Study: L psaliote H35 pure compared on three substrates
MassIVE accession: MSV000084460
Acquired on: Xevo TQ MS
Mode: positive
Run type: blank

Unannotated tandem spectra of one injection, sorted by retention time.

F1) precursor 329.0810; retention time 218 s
(135.926 28)  (186.002 16)  (195.930 100)  (197.933 13)  (202.872 33)  (207.871 13)  (218.863 15)  (232.917 38)  (246.871 20)  (254.918 16)  (257.155 14)  (272.975 12)  (283.072 22)  (284.144 14)  (288.023 15)  (292.928 14)  (292.977 17)  (304.863 22)

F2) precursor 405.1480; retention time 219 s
(113.958 15)  (248.889 9)  (259.056 18)  (274.874 10)  (276.324 9)  (276.869 31)  (297.832 12)  (304.897 12)  (306.844 11)  (319.345 10)  (323.214 14)  (324.814 17)  (325.193 18)  (327.206 66)  (332.004 12)  (334.333 16)  (367.066 9)  (368.236 100)

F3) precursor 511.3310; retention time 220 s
(143.033 23)  (177.115 37)  (197.218 53)  (259.075 19)  (269.926 23)  (289.973 18)  (295.876 26)  (334.991 31)  (346.356 69)  (356.979 29)  (364.857 23)  (378.908 22)  (389.979 28)  (405.825 100)  (406.865 19)  (414.770 23)  (451.796 21)  (471.158 31)

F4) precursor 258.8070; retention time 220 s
(71.992 12)  (104.968 32)  (127.034 11)  (133.002 100)  (134.962 11)  (137.972 14)  (147.113 11)  (158.965 12)  (161.942 17)  (173.038 25)  (176.932 11)  (178.925 23)  (214.091 13)  (215.083 41)  (219.070 12)  (220.982 13)  (220.995 19)  (221.085 17)

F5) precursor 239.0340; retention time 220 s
(124.931 20)  (142.905 10)  (159.019 17)  (160.912 16)  (171.044 8)  (178.956 21)  (183.932 51)  (187.924 8)  (196.914 10)  (196.932 43)  (196.978 11)  (197.047 8)  (197.928 100)  (199.015 25)  (199.031 14)  (199.929 38)  (212.130 10)  (220.989 29)

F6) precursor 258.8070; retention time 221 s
(100.021 5)  (127.143 6)  (133.003 100)  (134.003 7)  (134.998 14)  (168.027 5)  (178.918 18)  (178.934 8)  (180.128 5)  (194.947 13)  (199.025 8)  (201.912 6)  (215.081 6)  (217.049 6)  (219.056 5)  (220.982 21)  (220.995 30)  (241.069 13)

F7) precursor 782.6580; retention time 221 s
(124.999 9)  (184.074 100)  (185.095 4)  (279.090 4)  (500.934 6)  (535.759 5)  (567.667 7)  (568.747 15)  (575.844 5)  (576.086 4)  (606.867 7)  (614.579 5)  (614.958 7)  (652.803 6)  (653.086 9)  (668.817 4)  (694.522 4)  (762.927 5)

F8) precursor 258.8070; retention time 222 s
(104.967 6)  (115.913 7)  (133.002 100)  (133.096 11)  (134.009 6)  (150.929 6)  (153.050 7)  (160.913 17)  (176.953 12)  (179.990 12)  (196.924 6)  (196.970 6)  (199.016 17)  (201.076 12)  (201.920 8)  (217.023 7)  (219.055 6)  (241.067 7)

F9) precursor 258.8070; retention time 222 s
(133.002 100)  (134.997 15)  (137.054 6)  (137.968 9)  (144.046 7)  (148.960 7)  (155.078 7)  (176.940 12)  (176.993 10)  (178.122 19)  (178.918 8)  (178.948 13)  (190.052 12)  (197.041 10)  (199.019 13)  (201.915 14)  (215.085 7)  (219.050 14)

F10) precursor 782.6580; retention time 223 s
(86.095 9)  (184.074 100)  (184.209 5)  (185.078 11)  (186.078 3)  (383.277 3)  (391.061 8)  (428.230 3)  (429.221 5)  (459.212 3)  (493.985 6)  (517.332 3)  (548.286 4)  (553.926 5)  (588.048 4)  (593.778 4)  (624.459 8)  (629.266 6)

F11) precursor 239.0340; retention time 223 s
(113.988 11)  (123.122 11)  (124.927 15)  (128.948 11)  (142.907 38)  (158.902 14)  (160.913 16)  (162.034 11)  (168.027 13)  (183.018 11)  (183.933 48)  (197.931 100)  (198.929 12)  (199.019 36)  (199.149 16)  (199.922 12)  (201.033 18)  (230.889 19)

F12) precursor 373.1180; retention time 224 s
(238.063 50)  (265.893 70)  (266.997 38)  (268.994 51)  (270.914 29)  (278.905 33)  (280.262 33)  (283.902 36)  (295.106 29)  (308.942 75)  (315.132 35)  (332.203 30)  (334.158 64)  (334.911 51)  (335.165 100)  (355.057 38)  (355.995 42)  (356.075 29)

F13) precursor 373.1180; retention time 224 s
(196.011 23)  (217.859 19)  (219.912 26)  (241.888 27)  (254.893 19)  (260.882 21)  (268.996 24)  (270.910 18)  (291.102 23)  (294.876 18)  (315.009 19)  (330.236 21)  (333.002 26)  (333.137 26)  (334.154 36)  (334.907 100)  (355.057 35)  (355.073 35)

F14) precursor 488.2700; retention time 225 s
(69.940 40)  (73.029 80)  (89.061 100)  (133.088 38)  (142.171 21)  (150.072 38)  (153.955 24)  (177.107 33)  (188.845 47)  (225.073 22)  (251.091 22)  (266.871 50)  (311.165 26)  (324.243 29)  (358.828 22)  (408.802 28)  (410.128 21)  (415.253 52)

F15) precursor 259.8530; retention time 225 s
(60.002 18)  (104.969 7)  (123.120 6)  (129.051 9)  (133.002 70)  (133.999 7)  (134.997 8)  (160.960 37)  (175.107 9)  (176.927 11)  (176.958 7)  (178.922 7)  (201.915 7)  (204.931 7)  (204.953 100)  (217.057 8)  (219.054 20)  (222.956 30)

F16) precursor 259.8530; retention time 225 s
(133.002 100)  (133.947 7)  (134.004 7)  (138.956 7)  (160.909 9)  (160.958 28)  (176.931 13)  (178.933 11)  (179.099 18)  (180.997 9)  (181.162 7)  (204.946 93)  (204.962 15)  (215.092 10)  (218.931 11)  (218.963 8)  (222.961 18)  (241.234 14)

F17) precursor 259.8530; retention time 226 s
(55.058 8)  (119.082 7)  (133.001 98)  (134.998 19)  (136.922 19)  (137.962 10)  (160.967 7)  (166.127 22)  (173.091 11)  (176.953 11)  (178.962 9)  (179.149 12)  (180.955 22)  (201.906 20)  (204.950 100)  (219.924 8)  (220.064 10)  (222.961 21)

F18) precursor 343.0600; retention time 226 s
(155.066 16)  (171.023 33)  (171.050 11)  (172.861 23)  (189.033 13)  (193.081 14)  (197.040 11)  (199.876 7)  (215.050 12)  (219.090 13)  (237.070 100)  (237.112 11)  (238.075 17)  (255.081 23)  (281.102 14)  (301.073 20)  (325.093 26)  (325.905 8)

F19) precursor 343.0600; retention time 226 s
(155.027 8)  (155.070 20)  (171.026 24)  (172.860 29)  (189.035 11)  (190.867 8)  (193.080 7)  (225.866 7)  (237.070 100)  (238.070 23)  (255.064 33)  (255.083 11)  (258.865 7)  (262.847 12)  (263.868 7)  (284.897 7)  (301.070 28)  (325.085 18)

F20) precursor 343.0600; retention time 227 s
(145.044 15)  (172.858 100)  (173.096 14)  (173.873 10)  (194.922 11)  (233.865 10)  (237.062 38)  (237.075 53)  (255.069 24)  (255.083 19)  (256.912 24)  (258.868 13)  (259.868 17)  (286.931 12)  (301.069 19)  (301.140 12)  (302.077 14)  (325.089 19)

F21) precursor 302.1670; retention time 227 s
(95.086 23)  (139.995 31)  (153.043 27)  (172.859 59)  (173.868 100)  (182.833 29)  (187.018 48)  (188.977 30)  (215.957 29)  (223.076 24)  (223.873 39)  (246.886 28)  (247.229 35)  (259.069 42)  (260.923 28)  (262.840 27)  (263.096 34)  (270.191 36)

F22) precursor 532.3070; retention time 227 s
(73.029 95)  (89.061 34)  (105.011 17)  (133.086 42)  (177.111 27)  (180.197 13)  (192.994 20)  (231.777 14)  (312.747 13)  (325.845 13)  (345.137 14)  (399.159 13)  (441.290 26)  (459.287 20)  (481.127 22)  (487.271 28)  (491.273 23)  (532.299 100)

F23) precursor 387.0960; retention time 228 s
(153.047 5)  (171.061 7)  (197.036 4)  (215.054 3)  (215.087 15)  (241.068 9)  (259.076 100)  (260.079 10)

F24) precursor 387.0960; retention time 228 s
(171.059 5)  (187.049 3)  (197.036 4)  (215.054 8)  (215.086 11)  (241.065 6)  (241.076 3)  (258.865 2)  (259.076 100)  (260.079 8)  (260.092 3)  (279.154 3)  (287.339 2)  (327.214 3)

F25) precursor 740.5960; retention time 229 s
(88.969 2)  (170.052 2)  (250.801 2)  (306.281 2)  (311.694 2)  (337.268 2)  (395.841 2)  (469.048 5)  (596.973 2)  (599.504 100)  (600.456 3)  (600.505 39)  (600.543 3)  (601.510 13)  (631.054 2)

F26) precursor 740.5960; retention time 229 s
(263.239 4)  (306.288 4)  (599.501 100)  (600.505 51)  (601.516 10)  (602.513 5)  (615.136 3)  (618.073 3)

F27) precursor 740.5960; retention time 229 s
(95.087 3)  (207.174 2)  (263.236 2)  (306.277 7)  (337.272 5)  (560.987 5)  (599.501 100)  (600.454 3)  (600.503 37)  (601.508 14)  (602.500 5)

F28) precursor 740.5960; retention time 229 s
(163.151 2)  (337.272 3)  (599.502 100)  (600.507 48)  (601.498 5)  (601.525 10)  (602.514 3)  (653.057 2)

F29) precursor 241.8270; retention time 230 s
(114.956 15)  (126.928 13)  (142.902 19)  (156.950 15)  (158.953 33)  (160.913 29)  (165.921 23)  (169.065 24)  (176.098 17)  (177.032 13)  (183.934 100)  (184.976 15)  (198.935 13)  (198.956 14)  (200.211 21)  (204.072 16)  (216.919 13)  (226.071 26)

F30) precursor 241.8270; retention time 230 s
(124.893 13)  (141.088 35)  (142.910 21)  (157.029 13)  (158.894 18)  (158.966 34)  (159.022 43)  (160.913 15)  (174.960 15)  (176.910 20)  (183.932 100)  (184.901 56)  (189.154 18)  (199.927 30)  (201.058 22)  (201.938 18)  (203.057 16)  (235.149 17)
